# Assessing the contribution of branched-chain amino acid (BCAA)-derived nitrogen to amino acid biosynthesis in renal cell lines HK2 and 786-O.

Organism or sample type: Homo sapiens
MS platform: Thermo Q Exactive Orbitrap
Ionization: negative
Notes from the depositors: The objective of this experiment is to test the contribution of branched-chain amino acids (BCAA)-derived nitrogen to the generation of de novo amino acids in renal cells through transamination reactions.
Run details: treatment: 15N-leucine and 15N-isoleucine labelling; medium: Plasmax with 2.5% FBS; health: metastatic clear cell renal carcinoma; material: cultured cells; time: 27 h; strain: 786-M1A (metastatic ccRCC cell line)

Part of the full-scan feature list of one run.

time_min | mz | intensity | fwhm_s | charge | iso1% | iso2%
1.49 | 311.222 | 5.4e4 | 9 | - | - | -
1.49 | 257.139 | 5.1e4 | 9 | - | - | -
1.49 | 451.150 | 5.1e4 | 18 | - | - | -
1.49 | 267.232 | 5.0e4 | 7 | - | - | -
1.51 | 269.139 | 9.1e5 | 9 | 1 | 16 | -
1.51 | 239.059 | 8.9e5 | 14 | - | - | -
1.51 | 244.137 | 2.4e5 | 8 | 1 | 21 | -
1.51 | 134.865 | 2.0e5 | 23 | - | - | -
1.51 | 556.303 | 1.9e5 | 10 | 1 | 35 | -
1.51 | 378.166 | 1.5e5 | 10 | - | - | -
1.51 | 185.154 | 1.4e5 | 26 | - | - | -
1.51 | 223.109 | 1.4e5 | 9 | - | - | -
1.51 | 240.058 | 1.2e5 | 13 | - | - | -
1.51 | 524.298 | 1.2e5 | 12 | - | - | -
1.51 | 402.134 | 9.0e4 | 12 | - | - | -
1.51 | 558.319 | 8.7e4 | 10 | - | - | -
1.51 | 648.423 | 7.2e4 | 9 | - | - | -
1.51 | 324.290 | 7.2e4 | 12 | - | - | -
1.51 | 291.159 | 6.8e4 | 12 | - | - | -
1.51 | 621.303 | 6.5e4 | 8 | - | - | -
1.51 | 374.138 | 6.1e4 | 10 | - | - | -
1.51 | 295.133 | 6.1e4 | 8 | - | - | -
1.51 | 236.105 | 6.0e4 | 19 | - | - | -
1.51 | 522.282 | 5.1e4 | 8 | - | - | -
1.53 | 554.288 | 6.3e5 | 10 | 1 | 33 | -
1.53 | 171.138 | 5.8e5 | 105 | - | - | -
1.53 | 343.169 | 5.3e5 | 13 | 1 | 25 | -
1.53 | 506.287 | 4.3e5 | 10 | 1 | 27 | -
1.53 | 253.144 | 3.1e5 | 9 | 1 | 17 | -
1.53 | 526.257 | 2.7e5 | 9 | 1 | 21 | -
1.53 | 530.288 | 2.6e5 | 10 | 1 | 29 | -
1.53 | 597.303 | 2.5e5 | 10 | 1 | 37 | -
1.53 | 431.219 | 2.4e5 | 10 | 1 | 24 | -
1.53 | 599.319 | 1.4e5 | 12 | - | - | -
1.53 | 425.217 | 1.3e5 | 8 | - | - | -
1.53 | 207.138 | 1.2e5 | 13 | - | - | -
1.53 | 443.228 | 1.2e5 | 13 | - | - | -
1.53 | 305.175 | 9.4e4 | 22 | - | - | -
1.53 | 738.493 | 9.4e4 | 6 | - | - | -
1.53 | 359.164 | 9.2e4 | 13 | - | - | -
1.53 | 209.154 | 9.1e4 | 12 | - | - | -
1.53 | 710.423 | 9.1e4 | 9 | - | - | -
1.53 | 325.165 | 8.8e4 | 12 | - | - | -
1.53 | 241.056 | 8.7e4 | 14 | - | - | -
1.53 | 372.159 | 8.5e4 | 16 | - | - | -
1.53 | 362.171 | 8.0e4 | 8 | - | - | -
1.53 | 633.374 | 8.0e4 | 13 | - | - | -
1.53 | 459.223 | 7.7e4 | 7 | - | - | -
1.53 | 381.191 | 7.1e4 | 8 | - | - | -
1.53 | 247.170 | 6.3e4 | 16 | - | - | -
1.53 | 273.134 | 5.9e4 | 16 | - | - | -
1.53 | 224.056 | 5.6e4 | 10 | - | - | -
1.53 | 255.123 | 5.6e4 | 16 | - | - | -
1.53 | 386.181 | 5.4e4 | 21 | - | - | -
1.53 | 261.133 | 5.1e4 | 14 | - | - | -
1.55 | 411.238 | 5.3e5 | 9 | 1 | 28 | -
1.55 | 458.239 | 5.0e5 | 13 | 1 | 21 | -
1.55 | 249.031 | 2.9e5 | 8 | 1 | 18 | -
1.55 | 223.028 | 2.6e5 | 14 | - | - | -
1.55 | 209.094 | 2.6e5 | 6 | - | - | -
1.55 | 427.233 | 2.5e5 | 10 | 1 | 28 | -
1.55 | 127.897 | 2.4e5 | 33 | - | - | -
1.55 | 429.079 | 2.1e5 | 13 | 1 | 30 | -
1.55 | 735.529 | 2.0e5 | 10 | 1 | 55 | -
1.55 | 528.307 | 1.9e5 | 10 | 1 | 33 | -
1.55 | 143.915 | 1.9e5 | 35 | - | - | -
1.55 | 221.154 | 1.7e5 | 16 | - | - | -
1.55 | 223.133 | 1.3e5 | 30 | - | - | -
1.55 | 409.222 | 1.2e5 | 9 | - | - | -
1.55 | 136.863 | 1.0e5 | 21 | - | - | -
1.55 | 235.133 | 9.6e4 | 10 | - | - | -
1.55 | 616.470 | 8.2e4 | 10 | - | - | -
1.55 | 530.323 | 8.1e4 | 10 | - | - | -
1.55 | 478.257 | 8.0e4 | 10 | - | - | -
1.57 | 526.293 | 5.6e5 | 10 | 1 | 33 | -
1.57 | 502.294 | 2.8e5 | 9 | 1 | 27 | -
1.57 | 135.066 | 2.8e5 | 10 | - | - | -
1.57 | 480.309 | 2.7e5 | 10 | 1 | 25 | -
1.57 | 464.313 | 2.6e5 | 10 | 1 | 32 | -
1.57 | 211.133 | 1.8e5 | 12 | - | - | -
1.57 | 299.025 | 9.7e4 | 13 | - | - | -
1.57 | 447.214 | 7.2e4 | 9 | - | - | -
1.57 | 610.335 | 6.8e4 | 10 | - | - | -
1.59 | 478.293 | 7.2e5 | 10 | 1 | 28 | -
1.59 | 474.233 | 4.3e5 | 10 | 1 | 24 | -
1.59 | 498.261 | 2.3e5 | 9 | 1 | 30 | -
1.59 | 584.356 | 2.1e5 | 9 | 1 | 33 | -
1.59 | 462.298 | 1.8e5 | 9 | 1 | 24 | -
1.59 | 116.934 | 1.3e5 | 104 | - | - | -
1.59 | 93.019 | 8.3e4 | 18 | - | - | -
1.59 | 195.078 | 7.6e4 | 5 | - | - | -
1.59 | 475.169 | 7.3e4 | 10 | - | - | -
1.59 | 239.092 | 7.1e4 | 9 | - | - | -
1.59 | 476.276 | 6.7e4 | 8 | - | - | -
1.59 | 582.304 | 5.3e4 | 9 | - | - | -
1.62 | 172.957 | 9.4e5 | 6 | - | - | -
1.62 | 582.340 | 3.5e5 | 10 | 1 | 35 | -
1.62 | 436.282 | 2.7e5 | 10 | 1 | 23 | -
1.62 | 494.324 | 1.6e5 | 10 | 1 | 30 | -
1.62 | 540.329 | 1.5e5 | 9 | - | - | -
1.62 | 355.064 | 1.3e5 | 30 | - | - | -
1.62 | 452.277 | 1.2e5 | 9 | - | - | -
1.62 | 568.361 | 1.1e5 | 10 | - | - | -
1.62 | 490.228 | 1.0e5 | 12 | - | - | -
1.62 | 450.262 | 9.5e4 | 8 | - | - | -
1.62 | 330.170 | 8.2e4 | 21 | - | - | -
1.62 | 477.166 | 6.8e4 | 10 | - | - | -
1.62 | 566.345 | 5.2e4 | 8 | - | - | -
1.62 | 506.223 | 5.1e4 | 6 | - | - | -
1.64 | 169.098 | 6.0e5 | 36 | 1 | 9 | -
1.64 | 402.176 | 2.5e5 | 9 | 1 | 21 | -
1.64 | 242.175 | 1.7e5 | 8 | - | - | -
1.64 | 262.144 | 1.4e5 | 28 | - | - | -
1.64 | 329.160 | 1.2e5 | 9 | - | - | -
1.64 | 166.040 | 9.9e4 | 21 | - | - | -
1.64 | 375.157 | 8.9e4 | 8 | - | - | -
1.64 | 381.203 | 7.2e4 | 19 | - | - | -
1.64 | 275.113 | 6.8e4 | 9 | - | - | -
1.64 | 149.009 | 6.8e4 | 19 | - | - | -
1.64 | 351.032 | 6.4e4 | 10 | - | - | -
1.64 | 328.155 | 6.0e4 | 23 | - | - | -
1.64 | 185.117 | 5.2e4 | 10 | - | - | -
1.66 | 285.125 | 8.9e5 | 7 | 1 | 15 | -
1.66 | 248.972 | 7.5e5 | 7 | - | - | -
1.66 | 129.092 | 5.4e5 | 35 | - | - | -
1.66 | 556.324 | 4.1e5 | 9 | 1 | 31 | -
1.66 | 245.096 | 3.0e5 | 6 | - | - | -
1.66 | 526.313 | 1.4e5 | 9 | 1 | 26 | -
1.66 | 238.108 | 1.2e5 | 23 | - | - | -
1.66 | 260.128 | 1.1e5 | 22 | - | - | -
1.66 | 337.905 | 9.4e4 | 7 | - | - | -
1.66 | 551.345 | 7.8e4 | 7 | - | - | -
1.66 | 235.121 | 7.7e4 | 19 | - | - | -
1.68 | 188.074 | 4.0e5 | 6 | - | - | -
1.68 | 196.866 | 3.7e5 | 100 | - | - | -
1.68 | 171.102 | 2.6e5 | 8 | - | - | -
1.68 | 403.160 | 1.0e5 | 5 | - | - | -
1.68 | 554.309 | 6.9e4 | 8 | - | - | -
1.68 | 397.197 | 5.3e4 | 25 | - | - | -
1.68 | 411.089 | 5.3e4 | 5 | - | - | -
1.68 | 233.102 | 5.0e4 | 15 | - | - | -
1.70 | 387.165 | 2.1e5 | 6 | - | - | -
1.70 | 341.280 | 1.7e5 | 5 | - | - | -
1.70 | 226.108 | 6.8e4 | 28 | - | - | -
1.70 | 397.171 | 6.4e4 | 6 | - | - | -
1.72 | 227.128 | 2.0e5 | 6 | - | - | -
1.72 | 156.066 | 1.6e5 | 23 | - | - | -
1.72 | 202.108 | 1.2e5 | 4 | - | - | -
1.72 | 316.139 | 1.1e5 | 6 | - | - | -
1.72 | 241.144 | 1.0e5 | 10 | - | - | -
1.72 | 211.097 | 7.7e4 | 5 | - | - | -
1.72 | 353.144 | 7.5e4 | 5 | - | - | -
1.72 | 142.050 | 7.4e4 | 26 | - | - | -
1.72 | 158.082 | 7.4e4 | 5 | - | - | -
1.72 | 92.025 | 6.5e4 | 40 | - | - | -
1.74 | 90.971 | 8.3e5 | 5 | - | - | -
1.74 | 160.043 | 6.6e5 | 5 | - | - | -
1.74 | 153.071 | 4.4e5 | 8 | - | - | -
1.74 | 103.040 | 4.0e5 | 6 | - | - | -
1.74 | 579.332 | 3.7e5 | 5 | 1 | 45 | -
1.74 | 203.049 | 3.3e5 | 5 | - | - | -
1.74 | 178.815 | 2.7e5 | 28 | - | - | -
1.74 | 170.082 | 2.4e5 | 9 | - | - | -
1.74 | 267.064 | 2.3e5 | 6 | - | - | -
1.74 | 523.270 | 2.2e5 | 6 | - | - | -
1.74 | 140.071 | 1.9e5 | 18 | - | - | -
1.74 | 189.076 | 1.8e5 | 16 | - | - | -
1.74 | 223.074 | 1.6e5 | 8 | - | - | -
1.74 | 310.129 | 1.1e5 | 6 | - | - | -
1.74 | 246.077 | 1.0e5 | 5 | - | - | -
1.77 | 205.063 | 8.7e5 | 9 | - | - | -
1.77 | 184.079 | 7.8e5 | 8 | - | - | -
1.77 | 84.009 | 5.0e5 | 30 | - | - | -
1.77 | 283.007 | 3.4e5 | 6 | - | - | -
1.77 | 138.086 | 2.7e5 | 6 | - | - | -
1.77 | 366.165 | 2.5e5 | 5 | - | - | -
1.77 | 188.092 | 2.5e5 | 17 | - | - | -
1.77 | 171.066 | 2.4e5 | 39 | - | - | -
1.77 | 244.118 | 1.9e5 | 10 | - | - | -
1.77 | 435.023 | 1.9e5 | 9 | - | - | -
1.77 | 245.056 | 1.9e5 | 6 | - | - | -
1.77 | 180.812 | 1.5e5 | 52 | - | - | -
1.77 | 311.028 | 1.4e5 | 6 | - | - | -
1.77 | 136.070 | 1.4e5 | 5 | - | - | -
1.77 | 184.061 | 1.3e5 | 14 | - | - | -
1.77 | 181.070 | 1.2e5 | 5 | - | - | -
1.77 | 351.020 | 1.1e5 | 9 | - | - | -
1.77 | 201.076 | 1.0e5 | 34 | - | - | -
1.77 | 88.040 | 9.7e4 | 6 | - | - | -
1.77 | 187.097 | 9.4e4 | 22 | - | - | -
1.77 | 240.123 | 8.4e4 | 10 | - | - | -
1.77 | 356.040 | 8.0e4 | 8 | - | - | -
1.77 | 165.071 | 5.0e4 | 5 | - | - | -
1.79 | 268.059 | 6.1e5 | 32 | - | - | -
1.79 | 176.038 | 5.5e5 | 8 | - | - | -
1.79 | 183.068 | 4.2e5 | 8 | - | - | -
1.79 | 165.019 | 3.9e5 | 27 | - | - | -
1.79 | 94.993 | 1.6e5 | 5 | - | - | -
1.79 | 416.991 | 1.3e5 | 8 | - | - | -
1.79 | 215.092 | 1.2e5 | 15 | - | - | -
